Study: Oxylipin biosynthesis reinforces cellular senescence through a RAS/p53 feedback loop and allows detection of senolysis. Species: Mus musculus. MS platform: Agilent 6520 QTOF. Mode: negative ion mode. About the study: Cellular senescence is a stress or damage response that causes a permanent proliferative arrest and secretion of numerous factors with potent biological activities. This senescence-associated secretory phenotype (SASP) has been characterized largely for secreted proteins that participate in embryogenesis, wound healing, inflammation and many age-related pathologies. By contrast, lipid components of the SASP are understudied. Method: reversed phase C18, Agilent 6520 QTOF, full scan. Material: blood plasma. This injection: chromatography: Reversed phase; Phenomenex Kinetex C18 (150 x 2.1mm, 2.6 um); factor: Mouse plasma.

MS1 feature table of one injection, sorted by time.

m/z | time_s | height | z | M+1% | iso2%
569.364 | 1589 | 9.2e2 | - | - | -
720.364 | 1589 | 8.6e2 | - | - | -
828.632 | 1589 | 8.6e2 | - | - | -
145.052 | 1590 | 2.1e3 | - | - | -
943.376 | 1590 | 1.1e3 | - | - | -
411.320 | 1590 | 1.1e3 | - | - | -
825.627 | 1590 | 1.0e3 | - | - | -
153.091 | 1591 | 2.5e3 | - | - | -
139.108 | 1591 | 1.7e3 | - | - | -
1055.938 | 1591 | 1.6e3 | - | - | -
190.944 | 1591 | 1.3e3 | - | - | -
200.119 | 1592 | 2.3e3 | - | - | -
805.453 | 1592 | 1.9e3 | - | - | -
609.484 | 1592 | 1.4e3 | - | - | -
757.553 | 1592 | 1.2e3 | - | - | -
865.576 | 1592 | 1.1e3 | - | - | -
273.139 | 1592 | 1.1e3 | - | - | -
966.004 | 1592 | 9.6e2 | - | - | -
735.583 | 1592 | 8.1e2 | - | - | -
701.560 | 1594 | 9.7e2 | - | - | -
183.066 | 1594 | 9.0e2 | - | - | -
194.988 | 1595 | 1.4e3 | - | - | -
593.488 | 1595 | 1.2e3 | - | - | -
563.393 | 1595 | 1.1e3 | - | - | -
567.394 | 1595 | 1.0e3 | - | - | -
939.655 | 1595 | 8.6e2 | - | - | -
985.674 | 1595 | 8.6e2 | - | - | -
761.553 | 1595 | 8.0e2 | - | - | -
650.634 | 1596 | 1.3e3 | - | - | -
427.218 | 1597 | 2.5e3 | - | - | -
859.537 | 1597 | 1.9e3 | 1 | 66 | -
167.070 | 1597 | 1.6e3 | - | - | -
109.065 | 1597 | 1.1e3 | - | - | -
157.120 | 1597 | 7.8e2 | - | - | -
498.917 | 1598 | 1.6e3 | - | - | -
692.344 | 1598 | 1.6e3 | - | - | -
523.424 | 1598 | 1.5e3 | - | - | -
856.579 | 1598 | 1.1e3 | - | - | -
298.280 | 1598 | 9.0e2 | - | - | -
221.154 | 1599 | 2.0e3 | - | - | -
211.127 | 1600 | 1.7e3 | - | - | -
265.156 | 1600 | 1.1e3 | - | - | -
107.049 | 1600 | 8.2e2 | - | - | -
459.144 | 1600 | 7.4e2 | - | - | -
995.191 | 1601 | 2.2e3 | - | - | -
679.554 | 1601 | 1.3e3 | - | - | -
249.965 | 1601 | 1.3e3 | - | - | -
358.311 | 1601 | 1.2e3 | - | - | -
539.406 | 1601 | 1.1e3 | - | - | -
665.500 | 1601 | 8.0e2 | - | - | -
213.143 | 1602 | 2.1e3 | - | - | -
323.289 | 1602 | 1.5e3 | - | - | -
135.080 | 1602 | 9.3e2 | - | - | -
243.139 | 1602 | 9.0e2 | - | - | -
335.287 | 1602 | 8.9e2 | - | - | -
282.252 | 1602 | 8.8e2 | - | - | -
155.071 | 1603 | 2.1e3 | - | - | -
395.359 | 1603 | 1.5e3 | - | - | -
109.029 | 1603 | 1.3e3 | - | - | -
133.054 | 1603 | 1.0e3 | - | - | -
707.571 | 1604 | 1.7e3 | - | - | -
692.346 | 1604 | 1.5e3 | - | - | -
845.668 | 1604 | 1.5e3 | - | - | -
863.616 | 1604 | 1.2e3 | - | - | -
693.573 | 1604 | 1.0e3 | - | - | -
770.865 | 1604 | 9.3e2 | - | - | -
647.613 | 1605 | 1.8e3 | - | - | -
157.050 | 1605 | 1.1e3 | - | - | -
185.080 | 1605 | 1.0e3 | - | - | -
804.592 | 1605 | 9.4e2 | - | - | -
1112.978 | 1606 | 1.2e3 | - | - | -
479.420 | 1606 | 1.2e3 | - | - | -
465.425 | 1606 | 1.0e3 | - | - | -
723.570 | 1606 | 8.7e2 | - | - | -
681.331 | 1607 | 1.9e3 | - | - | -
241.142 | 1607 | 1.8e3 | - | - | -
498.913 | 1607 | 1.3e3 | - | - | -
750.395 | 1607 | 9.9e2 | - | - | -
785.564 | 1607 | 9.1e2 | - | - | -
365.271 | 1607 | 9.1e2 | - | - | -
493.424 | 1608 | 1.8e3 | - | - | -
947.605 | 1608 | 7.8e2 | - | - | -
241.211 | 1608 | 7.5e2 | - | - | -
257.172 | 1609 | 2.3e3 | - | - | -
157.086 | 1609 | 1.9e3 | - | - | -
452.453 | 1609 | 9.8e2 | - | - | -
1121.994 | 1609 | 9.3e2 | - | - | -
549.494 | 1609 | 9.2e2 | - | - | -
131.035 | 1609 | 7.7e2 | - | - | -
491.355 | 1610 | 1.8e3 | - | - | -
509.420 | 1610 | 1.3e3 | - | - | -
823.619 | 1610 | 1.2e3 | - | - | -
721.540 | 1610 | 1.2e3 | - | - | -
165.044 | 1610 | 9.2e2 | - | - | -
326.313 | 1610 | 7.5e2 | - | - | -
181.119 | 1611 | 1.8e3 | - | - | -
729.268 | 1611 | 1.4e3 | - | - | -
621.517 | 1611 | 9.9e2 | - | - | -
133.053 | 1611 | 9.7e2 | - | - | -
211.130 | 1612 | 1.9e3 | - | - | -
495.414 | 1612 | 1.2e3 | - | - | -
425.327 | 1612 | 1.2e3 | - | - | -
98.034 | 1612 | 8.0e2 | - | - | -
709.948 | 1613 | 1.0e3 | - | - | -
577.478 | 1613 | 9.4e2 | - | - | -
860.554 | 1613 | 9.4e2 | - | - | -
965.999 | 1613 | 8.5e2 | - | - | -
257.233 | 1613 | 7.6e2 | - | - | -
155.104 | 1614 | 2.0e3 | - | - | -
157.081 | 1614 | 1.6e3 | - | - | -
473.286 | 1614 | 8.8e2 | - | - | -
143.068 | 1615 | 2.0e3 | - | - | -
431.339 | 1615 | 1.6e3 | - | - | -
89.026 | 1615 | 1.2e3 | - | - | -
229.171 | 1616 | 2.0e3 | - | - | -
639.475 | 1616 | 1.6e3 | - | - | -
523.428 | 1616 | 1.6e3 | - | - | -
509.403 | 1616 | 1.3e3 | - | - | -
769.863 | 1616 | 8.6e2 | - | - | -
929.593 | 1616 | 8.2e2 | - | - | -
747.631 | 1617 | 1.8e3 | - | - | -
525.403 | 1617 | 7.6e2 | - | - | -
195.134 | 1618 | 2.0e3 | - | - | -
803.600 | 1618 | 1.5e3 | - | - | -
101.021 | 1618 | 1.1e3 | - | - | -
241.139 | 1619 | 1.8e3 | - | - | -
659.536 | 1619 | 1.7e3 | - | - | -
824.448 | 1619 | 1.3e3 | - | - | -
447.359 | 1619 | 1.3e3 | - | - | -
653.467 | 1619 | 1.2e3 | - | - | -
739.567 | 1619 | 1.2e3 | - | - | -
846.672 | 1619 | 1.2e3 | - | - | -
760.585 | 1619 | 1.0e3 | - | - | -
826.619 | 1619 | 8.8e2 | - | - | -
891.681 | 1619 | 8.3e2 | - | - | -
581.403 | 1619 | 7.8e2 | - | - | -
647.615 | 1620 | 1.7e3 | - | - | -
184.177 | 1620 | 1.4e3 | - | - | -
947.588 | 1620 | 1.1e3 | - | - | -
809.611 | 1620 | 9.1e2 | - | - | -
410.316 | 1621 | 2.5e3 | - | - | -
171.101 | 1621 | 2.0e3 | - | - | -
167.103 | 1621 | 1.5e3 | - | - | -
167.070 | 1621 | 1.5e3 | - | - | -
593.499 | 1621 | 1.5e3 | - | - | -
465.440 | 1621 | 1.3e3 | - | - | -
764.557 | 1621 | 9.8e2 | - | - | -
715.568 | 1621 | 8.2e2 | - | - | -
675.609 | 1621 | 7.4e2 | - | - | -
863.614 | 1622 | 1.5e3 | - | - | -
768.865 | 1622 | 1.5e3 | - | - | -
729.285 | 1622 | 1.5e3 | - | - | -
273.139 | 1622 | 1.2e3 | - | - | -
365.271 | 1622 | 1.1e3 | - | - | -
897.619 | 1622 | 1.0e3 | - | - | -
867.638 | 1622 | 7.8e2 | - | - | -
221.152 | 1623 | 2.1e3 | - | - | -
709.944 | 1623 | 1.3e3 | - | - | -
701.558 | 1623 | 1.2e3 | - | - | -
101.016 | 1623 | 9.1e2 | - | - | -
765.589 | 1623 | 9.0e2 | - | - | -
393.319 | 1623 | 8.3e2 | - | - | -
139.108 | 1624 | 2.2e3 | - | - | -
167.140 | 1624 | 1.5e3 | - | - | -
579.489 | 1624 | 1.2e3 | - | - | -
285.265 | 1624 | 1.0e3 | - | - | -
282.247 | 1624 | 7.5e2 | - | - | -
739.552 | 1625 | 1.6e3 | - | - | -
981.668 | 1625 | 1.4e3 | - | - | -
651.482 | 1625 | 9.7e2 | - | - | -
971.680 | 1625 | 9.0e2 | - | - | -
983.667 | 1625 | 8.5e2 | - | - | -
826.632 | 1625 | 7.7e2 | - | - | -
519.411 | 1625 | 7.4e2 | - | - | -
211.131 | 1626 | 1.7e3 | - | - | -
452.448 | 1626 | 1.0e3 | - | - | -
131.070 | 1627 | 2.1e3 | - | - | -
149.011 | 1627 | 1.5e3 | - | - | -
549.512 | 1627 | 1.5e3 | - | - | -
803.595 | 1627 | 1.3e3 | - | - | -
133.052 | 1627 | 1.2e3 | - | - | -
1122.008 | 1627 | 9.2e2 | - | - | -
673.540 | 1627 | 8.9e2 | - | - | -
459.145 | 1627 | 8.6e2 | - | - | -
293.180 | 1628 | 1.8e3 | - | - | -
498.916 | 1628 | 1.7e3 | - | - | -
883.560 | 1628 | 1.5e3 | - | - | -
249.964 | 1628 | 1.4e3 | - | - | -
737.560 | 1628 | 1.1e3 | - | - | -
955.676 | 1628 | 1.1e3 | - | - | -
951.677 | 1628 | 1.0e3 | - | - | -
171.065 | 1629 | 2.3e3 | - | - | -
159.069 | 1629 | 2.0e3 | - | - | -
411.326 | 1629 | 1.3e3 | - | - | -
439.317 | 1629 | 9.1e2 | - | - | -
101.021 | 1630 | 1.3e3 | - | - | -
121.062 | 1630 | 1.1e3 | - | - | -
123.044 | 1630 | 1.0e3 | - | - | -
135.044 | 1630 | 1.0e3 | - | - | -
723.551 | 1631 | 1.5e3 | - | - | -
